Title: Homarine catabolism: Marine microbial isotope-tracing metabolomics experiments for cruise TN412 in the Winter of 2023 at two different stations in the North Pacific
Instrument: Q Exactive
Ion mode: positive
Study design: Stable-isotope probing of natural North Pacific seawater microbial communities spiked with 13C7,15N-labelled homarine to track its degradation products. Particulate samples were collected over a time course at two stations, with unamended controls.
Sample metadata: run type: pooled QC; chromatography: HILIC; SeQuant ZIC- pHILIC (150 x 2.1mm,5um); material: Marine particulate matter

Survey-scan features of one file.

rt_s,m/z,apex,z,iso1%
1432,303.926,4.2e4,-,-
1432,370.895,3.7e4,-,-
1432,161.041,3.3e4,-,-
1432,330.902,3.2e4,-,-
1433,178.963,1.7e5,-,-
1433,223.987,1.1e5,-,-
1433,198.008,8.6e4,-,-
1433,368.897,8.1e4,-,-
1433,219.990,8.0e4,-,-
1433,204.942,5.5e4,-,-
1433,215.164,4.4e4,-,-
1433,369.898,3.4e4,-,-
1433,498.828,3.0e4,-,-
1433,99.045,3.0e4,-,-
1433,220.953,2.9e4,-,-
1434,222.953,1.4e5,-,-
1434,216.095,1.1e5,-,-
1434,218.955,9.8e4,-,-
1434,141.091,3.6e4,-,-
1434,80.035,3.6e4,-,-
1434,434.869,3.5e4,-,-
1434,111.039,3.1e4,-,-
1434,198.971,3.1e4,-,-
1434,634.781,2.9e4,-,-
1435,104.071,1.9e5,-,-
1435,581.800,4.0e4,-,-
1435,84.045,3.2e4,-,-
1436,180.960,5.1e4,-,-
1436,226.053,4.9e4,-,-
1436,539.816,4.9e4,-,-
1436,171.102,3.5e4,-,-
1436,130.086,3.1e4,-,-
1437,244.935,2.3e5,-,-
1437,96.958,2.1e5,-,-
1437,288.924,7.7e4,-,-
1437,137.984,6.6e4,-,-
1437,220.920,6.6e4,-,-
1437,487.334,3.8e4,-,-
1437,219.956,3.3e4,-,-
1437,223.953,3.1e4,-,-
1438,246.932,7.5e4,-,-
1438,506.830,4.7e4,-,-
1439,98.991,2.6e5,1,14
1439,350.899,1.5e5,-,-
1439,196.974,1.1e5,-,-
1439,81.981,5.4e4,-,-
1439,260.912,4.9e4,-,-
1439,167.107,4.2e4,-,-
1439,143.107,3.9e4,-,-
1439,284.927,2.6e5,-,-
1439,140.017,1.3e5,-,-
1439,94.066,5.6e4,-,-
1439,142.004,4.9e4,-,-
1439,115.076,4.2e4,-,-
1439,102.034,3.6e4,-,-
1440,163.033,1.3e5,-,-
1440,136.950,1.0e5,-,-
1440,165.012,1.0e5,-,-
1440,482.842,9.2e4,-,-
1440,285.928,9.0e4,-,-
1440,245.936,8.6e4,-,-
1440,310.906,7.1e4,-,-
1440,82.978,6.3e4,-,-
1441,124.044,2.5e5,-,-
1441,416.871,1.4e5,-,-
1441,83.039,8.9e4,-,-
1441,166.975,5.4e4,-,-
1442,254.913,1.2e5,-,-
1442,210.058,1.0e5,-,-
1442,163.978,7.8e4,-,-
1442,123.010,7.7e4,-,-
1442,62.025,4.4e4,-,-
1443,212.074,2.0e5,-,-
1443,144.927,1.5e5,-,-
1443,253.917,1.1e5,-,-
1444,160.965,2.0e5,-,-
1444,83.536,1.9e5,-,-
1444,102.092,1.3e5,-,-
1444,286.925,8.9e4,-,-
1444,136.022,8.2e4,-,-
1445,98.072,2.1e5,-,-
1445,103.087,1.7e5,-,-
1445,391.866,1.4e5,-,-
1445,266.929,1.4e5,-,-
1445,229.950,1.3e5,-,-
1445,161.999,1.1e5,-,-
1446,129.334,1.2e5,-,-
1447,374.858,2.1e5,-,-
1447,86.061,2.0e5,-,-
1447,637.783,1.6e5,-,-
1447,216.096,1.6e5,-,-
1447,94.546,1.3e5,-,-
1447,383.867,1.1e5,-,-
1447,233.112,1.1e5,-,-
1447,219.048,8.9e4,-,-
1448,88.076,2.7e5,-,-
1448,465.846,2.7e5,-,-
1449,433.883,2.1e5,-,-
1449,504.837,2.0e5,-,-
1449,372.894,1.6e5,-,-
1449,71.030,1.5e5,-,-
1449,217.089,1.5e5,-,-
1449,349.881,2.7e5,-,-
1449,532.815,2.2e5,-,-
1449,129.334,2.0e5,-,-
1449,128.877,1.2e5,-,-
1449,188.948,1.0e5,-,-
1450,531.817,2.4e5,-,-
1450,308.886,1.8e5,-,-
1450,73.532,1.4e5,-,-
1450,169.980,1.3e5,-,-
1451,93.022,1.8e5,-,-
1451,212.033,1.7e5,-,-
1451,359.922,1.5e5,-,-
1452,298.922,2.9e5,-,-
1452,84.056,2.4e5,-,-
1453,433.864,1.2e5,-,-
1454,77.039,1.8e5,-,-
1454,886.764,1.8e5,-,-
1454,129.062,1.2e5,-,-
1455,761.295,2.4e5,-,-
1455,624.831,1.8e5,-,-
1456,802.819,3.0e5,-,-
1456,90.092,1.8e5,-,-
1456,863.816,1.8e5,-,-
1457,466.887,3.0e5,-,-
1457,676.775,3.0e5,-,-
1457,488.869,2.9e5,-,-
1457,159.030,1.5e5,-,-
1458,101.071,2.8e5,-,-
1458,119.082,2.5e5,-,-
1458,455.847,2.4e5,-,-
1458,73.532,1.6e5,-,-
1459,88.076,1.6e5,-,-
1459,102.092,1.1e5,-,-
1459,635.822,1.5e5,-,-
1460,580.868,3.1e5,-,-
1460,572.807,3.0e5,-,-
1460,865.787,1.7e5,-,-
1461,582.840,2.9e5,-,-
1461,258.054,2.8e5,-,-
1461,83.038,2.7e5,-,-
1461,699.797,2.7e5,-,-
1461,113.071,2.0e5,-,-
1462,615.814,2.5e5,-,-
1463,624.330,3.1e5,-,-
1463,509.349,2.0e5,-,-
1463,531.833,2.0e5,-,-
1463,604.319,1.9e5,-,-
1463,227.173,1.4e5,-,-
1464,885.295,3.1e5,-,-
1464,487.367,2.7e5,-,-
1464,612.868,2.7e5,-,-
1464,870.701,2.3e5,-,-
1464,507.376,2.2e5,-,-
1464,433.883,2.2e5,-,-
1464,215.088,1.7e5,-,-
1465,666.321,3.1e5,-,-
1465,572.851,3.1e5,-,-
1465,426.869,2.8e5,-,-
1465,835.757,2.8e5,-,-
1465,802.316,2.3e5,-,-
1465,238.068,2.2e5,-,-
1465,635.322,2.1e5,-,-
1465,456.367,2.0e5,-,-
1466,251.944,2.3e5,-,-
1466,740.817,2.2e5,-,-
1466,845.274,2.1e5,-,-
1466,803.286,2.1e5,-,-
1466,73.532,1.8e5,-,-
1467,689.774,2.9e5,-,-
1467,750.304,2.7e5,-,-
1467,762.765,2.7e5,-,-
1467,815.748,2.3e5,-,-
1467,593.330,2.3e5,-,-
1468,371.882,3.1e5,-,-
1468,834.287,2.8e5,-,-
1468,656.833,2.6e5,-,-
1468,105.988,1.3e5,-,-
1468,129.334,2.8e5,-,-
1468,447.348,2.2e5,-,-
1469,877.749,2.7e5,-,-
1470,582.339,2.9e5,-,-
1470,834.785,1.9e5,-,-
1470,82.027,1.6e5,-,-
1471,540.348,3.0e5,-,-
1471,487.843,2.9e5,-,-
1471,761.295,2.7e5,-,-
1471,382.905,2.6e5,-,-
1471,495.883,2.5e5,-,-
1471,677.311,2.5e5,-,-
1471,169.980,1.7e5,-,-
1472,832.815,2.6e5,-,-
1472,102.975,2.4e5,-,-
1472,659.778,2.0e5,-,-
1473,425.366,1.6e5,-,-
1473,542.317,1.5e5,-,-
1475,433.882,1.9e5,-,-
1475,518.867,1.8e5,-,-
1475,185.115,1.8e5,-,-
